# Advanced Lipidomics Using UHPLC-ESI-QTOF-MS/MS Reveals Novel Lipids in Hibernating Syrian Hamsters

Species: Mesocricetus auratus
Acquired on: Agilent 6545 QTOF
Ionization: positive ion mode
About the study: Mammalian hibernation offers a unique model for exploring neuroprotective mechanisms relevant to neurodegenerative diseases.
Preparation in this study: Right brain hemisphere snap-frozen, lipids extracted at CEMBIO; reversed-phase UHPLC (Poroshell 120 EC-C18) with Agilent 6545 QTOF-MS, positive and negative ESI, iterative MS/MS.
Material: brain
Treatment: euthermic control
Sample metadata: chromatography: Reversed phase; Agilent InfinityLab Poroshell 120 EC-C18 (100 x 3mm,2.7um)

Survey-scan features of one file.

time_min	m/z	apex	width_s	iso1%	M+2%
10.28	230.248	8.3e2	104	-	-
10.29	774.542	2.5e3	19	51	-
10.29	854.506	2.4e3	17	-	-
10.29	1000.465	2.3e3	19	59	-
10.29	801.611	6.9e2	9	-	-
10.31	636.603	7.7e2	7	-	-
10.33	624.603	1.7e3	15	54	-
10.33	884.684	1.1e3	7	64	-
10.33	799.640	9.1e2	9	-	-
10.33	962.695	8.4e2	7	67	-
10.33	1082.467	7.0e2	19	-	-
10.38	178.125	1.2e3	41	-	-
10.38	236.128	1.0e3	102	-	-
10.39	728.560	8.0e2	13	65	-
10.41	764.564	1.0e3	13	51	-
10.43	860.538	8.4e2	31	-	-
10.44	226.134	1.0e3	88	-	-
10.44	130.086	7.2e2	55	-	-
10.46	740.555	1.4e3	17	-	-
10.48	791.561	4.1e3	20	-	-
10.48	784.629	9.0e2	10	-	-
10.48	110.084	7.3e2	7	-	-
10.49	164.925	9.2e2	34	-	-
10.49	287.208	9.0e2	89	-	-
10.49	286.232	8.0e2	90	-	-
10.51	198.993	1.1e3	37	-	-
10.51	824.617	9.9e2	12	56	-
10.51	807.627	8.6e2	7	-	-
10.51	364.342	7.1e2	53	-	-
10.53	128.954	4.8e3	42	-	-
10.53	818.601	1.2e3	14	62	-
10.54	760.637	6.9e2	13	-	-
10.56	188.968	1.1e3	36	-	-
10.56	152.107	9.2e2	14	-	-
10.56	355.368	7.0e2	43	-	-
10.58	285.229	3.5e3	105	-	-
10.58	230.957	1.1e3	30	-	-
10.58	268.998	8.3e2	39	-	-
10.59	194.118	5.1e3	103	-	-
10.59	789.618	2.6e3	11	49	-
10.59	802.676	2.3e3	13	55	-
10.59	551.503	1.4e3	12	49	-
10.61	313.274	1.6e3	15	32	-
10.61	742.618	1.5e3	14	57	-
10.61	824.656	1.0e3	13	63	-
10.63	213.009	1.1e3	35	-	-
10.63	810.644	9.2e2	9	53	-
10.63	952.611	7.7e2	12	71	-
10.64	828.692	3.2e3	12	62	17
10.64	190.942	2.4e3	35	-	-
10.64	764.600	1.8e3	11	50	-
10.64	850.673	1.3e3	13	59	-
10.64	250.144	8.2e2	45	-	-
10.64	382.281	7.1e2	13	-	-
10.66	106.966	1.5e3	41	-	-
10.66	148.954	1.0e3	38	-	-
10.66	849.619	8.5e2	13	-	-
10.68	206.914	7.2e2	29	-	-
10.69	726.542	1.1e3	13	52	-
10.69	800.671	8.7e2	16	51	-
10.71	848.615	1.4e3	13	-	-
10.71	578.550	8.5e2	14	-	-
10.73	105.029	1.3e3	67	-	-
10.73	169.134	8.2e2	52	-	-
10.74	766.571	1.3e3	16	-	-
10.76	398.312	3.5e3	117	-	-
10.76	223.116	2.9e3	106	-	-
10.76	498.488	1.4e3	11	-	-
10.76	633.581	8.4e2	13	-	-
10.76	600.533	7.3e2	14	-	-
10.78	225.131	6.1e3	100	-	-
10.78	636.603	3.9e3	15	47	13
10.79	676.527	4.4e3	12	-	-
10.79	796.582	4.3e3	20	49	-
10.79	228.178	8.7e2	100	-	-
10.79	878.585	7.7e2	21	-	-
10.81	878.525	1.9e3	11	45	-
10.81	742.572	1.9e3	17	-	-
10.81	984.469	1.3e3	12	-	-
10.81	838.511	1.0e3	10	48	-
10.81	162.113	9.0e2	88	-	-
10.84	677.531	2.2e3	11	26	-
10.86	577.519	1.2e3	16	-	-
10.86	743.575	9.9e2	19	-	-
10.86	698.509	9.5e2	10	60	-
10.86	985.474	8.2e2	10	-	-
10.88	339.290	1.1e3	17	-	-
10.89	164.128	1.6e3	77	-	-
10.91	810.610	4.7e3	17	53	-
10.91	802.640	2.2e3	23	49	-
10.91	723.599	8.2e2	16	-	-
10.93	148.097	4.3e3	99	-	-
10.93	595.531	1.1e3	18	41	-
10.93	918.513	8.7e2	15	75	-
10.94	778.642	4.9e3	12	50	14
10.94	1008.469	2.7e3	13	59	-
10.94	860.520	8.3e2	14	75	-
10.94	272.258	7.9e2	33	-	-
10.94	457.288	7.5e2	13	-	-
10.94	1093.450	7.1e2	7	-	-
10.96	862.512	2.2e3	12	47	-
10.96	795.538	1.5e3	14	-	-
10.96	1552.108	1.3e3	8	83	61
10.96	928.519	1.3e3	12	49	-
10.96	1619.056	8.3e2	7	-	-
10.96	1000.522	7.4e2	13	61	-
10.97	902.525	4.3e3	12	54	-
10.97	905.501	1.3e3	13	48	-
10.97	814.678	1.1e3	8	-	-
10.97	878.482	9.0e2	13	55	-
10.97	938.694	7.6e2	12	-	-
10.97	334.223	7.0e2	24	-	-
10.99	1090.473	9.8e2	12	-	-
10.99	796.664	7.5e2	10	-	-
10.99	252.124	7.3e2	12	-	-
11.01	828.548	7.0e2	8	-	-
11.02	858.598	2.1e3	12	56	-
11.02	413.266	7.6e2	42	-	-
11.04	401.348	1.3e3	42	-	-
11.04	221.117	7.7e2	87	-	-
11.04	808.581	7.2e2	23	-	-
11.06	870.669	6.5e3	15	54	-
11.06	679.469	1.4e3	12	-	-
11.07	699.567	6.8e3	12	49	17
11.07	858.668	2.1e3	15	79	-
11.07	608.608	1.3e3	20	-	-
11.07	905.543	1.1e3	13	-	-
11.07	563.465	8.4e2	14	-	-
11.07	920.685	8.2e2	15	-	-
11.09	658.539	6.4e3	12	44	13
11.09	828.658	6.3e3	13	50	-
11.09	663.495	6.0e3	12	45	9
11.09	732.552	3.6e3	14	54	-
11.09	1010.481	1.1e3	16	56	-
11.09	102.092	9.8e2	57	-	-
11.09	178.130	8.8e2	18	-	-
11.09	773.617	7.8e2	7	-	-
11.09	279.093	7.3e2	76	-	-
11.11	786.681	1.7e3	9	44	-
11.11	792.582	1.5e3	8	-	-
11.11	850.591	1.5e3	13	-	-
11.11	515.348	1.0e3	22	-	-
11.11	325.228	7.8e2	89	-	-
11.11	129.110	7.3e2	7	-	-
11.11	926.507	7.2e2	8	-	-
11.11	786.501	6.9e2	10	-	-
11.12	800.618	6.8e3	18	50	-
11.12	834.678	5.0e3	9	52	-
11.12	892.653	2.8e3	9	47	-
11.12	936.617	2.3e3	9	64	26
11.12	444.308	2.2e3	28	-	-
11.12	343.296	2.1e3	49	-	-
11.12	904.539	1.9e3	16	-	-
11.12	852.659	1.7e3	8	51	-
11.12	862.630	1.5e3	17	62	-
11.12	1480.106	1.2e3	8	91	-
11.12	790.608	1.1e3	11	-	-
11.12	784.565	1.1e3	12	68	-
11.12	831.485	9.7e2	12	-	-
11.12	864.526	8.9e2	12	-	-
11.12	854.506	8.6e2	7	-	-
11.12	844.500	8.6e2	9	-	-
11.12	740.496	8.5e2	10	-	-
11.12	860.670	7.2e2	17	-	-
11.12	921.687	7.1e2	5	-	-
11.12	561.524	7.1e2	6	-	-
11.14	828.510	3.6e3	10	42	15
11.14	934.454	1.5e3	11	60	-
11.14	403.233	1.4e3	63	-	-
11.14	1404.076	1.1e3	6	74	-
11.14	558.430	1.0e3	113	-	-
11.14	680.477	9.7e2	25	-	-
11.14	419.275	8.9e2	35	-	-
11.14	521.454	7.3e2	4	-	-
11.16	788.497	1.3e3	20	42	-
11.16	851.594	7.1e2	9	-	-
11.17	461.286	1.7e3	102	-	-
11.17	882.669	1.6e3	12	63	-
11.17	765.573	8.9e2	13	-	-
11.17	836.545	7.3e2	6	-	-
11.19	824.617	3.3e3	10	48	19
11.19	912.680	2.2e3	11	61	29
11.19	443.343	9.5e2	55	-	-
11.21	112.095	1.3e3	78	-	-
11.21	740.558	7.9e2	10	-	-
11.21	485.441	7.6e2	22	-	-
11.21	371.163	7.2e2	59	-	-
11.22	876.613	3.4e3	7	47	-
11.22	797.581	2.5e3	7	-	-
11.22	792.555	2.0e3	14	48	-
11.22	610.577	1.8e3	10	45	-
11.22	920.535	1.4e3	6	67	-
11.22	700.634	1.2e3	7	-	-
11.22	879.588	9.8e2	8	-	-
11.22	372.322	8.6e2	26	-	-
11.22	445.305	7.6e2	26	-	-
11.22	131.162	7.5e2	28	-	-
11.24	838.533	6.6e3	7	52	13
11.24	437.352	3.3e3	28	-	-
11.24	758.569	2.0e3	11	49	-
11.24	828.622	1.8e3	7	63	-
11.24	592.566	1.7e3	10	46	-
11.24	844.653	1.0e3	27	-	-
11.24	456.285	9.7e2	109	-	-
11.24	336.311	8.6e2	21	-	-
11.24	892.608	7.9e2	5	-	-
11.24	383.269	7.5e2	24	-	-
11.24	936.679	7.3e2	5	-	-
11.24	143.125	7.1e2	88	-	-
11.24	559.382	7.1e2	9	-	-
11.24	741.562	7.1e2	14	-	-
11.26	429.289	6.8e3	28	25	-
11.26	457.320	5.5e3	26	34	-
11.26	769.627	3.3e3	13	-	-
11.26	415.274	2.1e3	26	-	-
11.26	689.513	1.5e3	10	-	-
11.26	960.469	1.4e3	12	-	-
11.26	880.523	1.3e3	12	-	-
11.26	1566.227	1.2e3	6	98	58
11.26	857.502	1.1e3	10	-	-
11.26	793.624	1.1e3	17	-	-
11.26	398.233	9.4e2	35	-	-
11.26	936.528	8.2e2	10	-	-
11.26	606.458	8.0e2	17	-	-
11.26	471.322	8.0e2	14	-	-
11.26	559.431	7.4e2	29	-	-
11.27	818.638	4.8e3	26	50	-
11.27	854.525	3.9e3	12	61	20
11.27	725.582	2.9e3	8	58	58
11.27	1592.246	2.8e3	5	113	61
11.27	842.594	1.5e3	24	64	-
11.27	741.599	1.4e3	20	-	-
11.27	666.638	1.3e3	13	-	-
11.27	1522.121	1.1e3	6	121	-
11.27	477.368	1.0e3	37	-	-
11.27	428.377	9.6e2	40	-	-
11.27	462.293	9.1e2	26	-	-
11.27	952.522	8.7e2	12	-	-
11.27	400.345	8.6e2	41	-	-
11.27	196.181	8.3e2	36	-	-
11.27	815.518	7.7e2	9	-	-
11.27	370.386	6.9e2	37	-	-
11.29	1618.262	3.6e3	5	108	50
11.29	684.556	3.4e3	8	59	31
11.29	902.629	2.9e3	8	54	-
11.29	1526.192	1.4e3	4	76	-
11.29	1522.054	1.3e3	6	120	-
11.29	463.316	1.2e3	27	-	-
11.29	388.317	1.2e3	52	-	-
11.29	870.518	1.2e3	12	-	-
11.29	812.522	1.2e3	5	-	-
11.29	918.624	9.8e2	4	-	-
11.29	364.342	9.0e2	19	-	-
11.29	427.388	8.6e2	42	-	-
11.29	830.483	8.6e2	9	-	-
11.29	480.309	8.2e2	13	-	-
11.31	1456.108	5.4e3	6	95	42
11.31	705.561	5.0e3	10	28	-
11.31	636.592	3.2e3	7	55	-
11.31	618.580	2.9e3	6	44	-
11.31	1478.090	2.1e3	7	106	-
11.31	1500.072	1.8e3	7	90	-
11.31	727.542	1.5e3	18	-	-
11.31	399.356	1.2e3	66	-	-
11.31	824.696	1.2e3	5	54	-
11.31	100.076	1.1e3	107	-	-
11.31	743.614	9.5e2	24	-	-
11.31	465.388	8.7e2	14	-	-
11.31	787.553	8.7e2	6	-	-
11.31	713.567	8.5e2	29	-	-
11.31	776.619	8.1e2	7	-	-
11.31	714.580	7.0e2	19	-	-
11.32	1502.088	4.1e3	6	85	101
11.32	1524.070	3.5e3	6	84	75
11.32	766.515	2.6e3	8	56	-
11.32	790.514	2.2e3	7	57	-
11.32	1546.058	1.8e3	5	115	101
11.32	587.540	1.3e3	5	-	-
11.32	584.525	1.1e3	6	-	-
11.32	172.115	1.0e3	46	-	-
11.32	152.144	7.6e2	30	-	-
11.34	782.571	4.1e3	11	50	-
11.34	611.606	1.4e3	4	-	-
11.34	554.532	1.1e3	24	-	-
11.34	182.165	1.1e3	61	-	-
11.34	389.397	8.7e2	37	-	-
11.34	611.537	8.6e2	8	-	-
11.36	878.525	3.3e3	7	52	-
11.36	725.676	2.7e3	6	45	-
11.36	711.661	2.3e3	6	49	-
11.36	739.691	1.4e3	4	-	-
11.36	894.518	1.3e3	8	49	-
11.36	639.632	1.1e3	4	-	-
11.36	713.672	1.1e3	4	-	-
11.36	692.665	1.0e3	5	-	-
11.36	653.652	9.9e2	4	-	-
11.36	984.468	9.1e2	4	-	-
11.37	496.421	3.9e3	419	-	-
11.37	670.536	2.6e3	5	41	40
11.37	668.673	1.5e3	5	-	-
11.37	686.537	1.3e3	5	-	-
11.37	450.341	1.1e3	52	-	-
11.37	608.608	9.4e2	5	-	-
11.37	976.523	9.3e2	4	-	-
11.37	881.504	9.0e2	6	-	-
11.37	608.386	8.5e2	117	-	-
11.39	675.567	6.1e3	5	51	-
11.39	1205.038	2.9e3	5	79	-
11.39	599.503	2.4e3	5	-	-
11.39	313.274	1.8e3	6	-	-
11.39	802.685	1.5e3	5	-	-
11.39	629.503	1.0e3	22	-	-
11.39	854.672	1.0e3	7	-	-
11.41	870.669	4.9e3	6	48	-
11.41	655.470	4.7e3	6	51	-
11.41	617.514	3.0e3	7	48	-
11.41	596.576	1.5e3	11	-	-
11.41	948.717	1.0e3	7	-	-
11.41	823.535	1.0e3	4	-	-
11.41	238.093	9.3e2	109	-	-
11.41	128.954	9.1e2	8	-	-
11.41	285.335	8.5e2	48	-	-
11.41	409.372	8.2e2	38	-	-
11.42	104.107	2.8e3	11	-	-
11.42	817.691	2.8e3	9	51	-
11.42	783.101	2.6e3	5	-	-
11.42	1514.149	1.2e3	4	-	-
11.42	105.029	1.1e3	9	-	-
11.42	775.610	9.6e2	8	-	-
11.42	242.284	7.7e2	72	-	-
11.42	819.573	7.6e2	4	-	-
11.42	512.503	7.5e2	5	-	-
11.44	869.561	6.5e3	9	44	-
11.44	842.542	3.5e3	7	49	46
11.44	732.588	1.9e3	7	-	-
11.44	948.588	1.8e3	6	52	-
11.44	930.542	1.7e3	4	-	-
11.44	972.530	1.6e3	5	-	-
11.44	435.266	1.5e3	81	-	-
11.44	964.583	1.5e3	5	-	-
11.44	1490.150	1.3e3	4	-	-
11.44	836.687	1.2e3	7	-	-
11.44	363.311	1.0e3	79	-	-
11.44	213.009	7.5e2	7	-	-
11.46	667.646	6.0e3	8	-	-
11.46	1582.218	3.0e3	4	86	-
11.46	453.398	1.4e3	193	-	-
11.46	876.589	1.4e3	4	-	-
11.46	742.612	1.3e3	23	-	-
11.46	114.110	9.2e2	57	-	-
11.46	890.589	8.3e2	6	-	-
11.47	1608.232	4.3e3	5	99	49
11.47	609.593	2.2e3	9	48	-
11.47	928.646	1.5e3	5	-	-
11.47	942.616	1.3e3	4	-	-
11.47	835.606	1.1e3	9	-	-
11.47	891.579	1.1e3	6	-	-
11.49	701.582	2.8e3	5	56	-
11.49	594.351	2.5e3	6	-	-
11.49	1572.189	2.4e3	6	105	44
11.49	540.304	2.0e3	5	-	-
11.49	662.607	1.9e3	5	-	-
11.49	799.543	1.8e3	9	-	-
11.49	1516.165	1.7e3	6	66	-
11.49	831.594	1.1e3	10	-	-
11.49	923.702	8.0e2	12	-	-
11.51	794.593	5.5e3	5	45	-
11.51	1634.249	4.2e3	6	99	54
11.51	792.554	2.9e3	5	50	-
11.51	681.486	2.3e3	5	-	-
11.51	920.686	2.1e3	5	-	-
11.51	643.530	1.9e3	6	-	-
11.51	1191.897	1.8e3	5	-	-
11.51	625.518	1.4e3	5	-	-
11.51	998.546	1.3e3	9	-	-
11.51	1192.398	1.1e3	4	-	-
11.51	880.542	8.0e2	5	-	-
11.51	866.653	7.2e2	8	-	-
11.52	1566.223	6.1e3	5	88	49
11.52	1542.181	2.1e3	8	100	52
11.52	888.646	2.0e3	4	52	-
11.52	742.537	1.3e3	4	-	-
11.52	1558.172	1.1e3	6	-	-
11.52	946.574	9.5e2	8	-	-
11.54	766.575	6.4e3	6	50	-
11.54	720.553	5.5e3	6	-	-
11.54	828.691	5.1e3	5	56	-
11.54	1592.239	4.7e3	5	98	50
11.54	1628.158	4.5e3	5	93	43
11.54	1606.176	4.3e3	5	111	57
11.54	974.604	2.1e3	8	55	-
11.54	1219.879	2.0e3	4	98	-
11.54	922.557	1.5e3	7	-	-
11.54	905.695	1.1e3	7	-	-
11.54	1564.161	1.0e3	5	94	-
11.54	912.559	7.9e2	5	-	-
11.56	1204.402	5.8e3	5	137	-
11.56	614.548	4.8e3	7	49	-
11.56	862.700	2.8e3	9	54	-
11.56	610.540	2.7e3	6	50	-
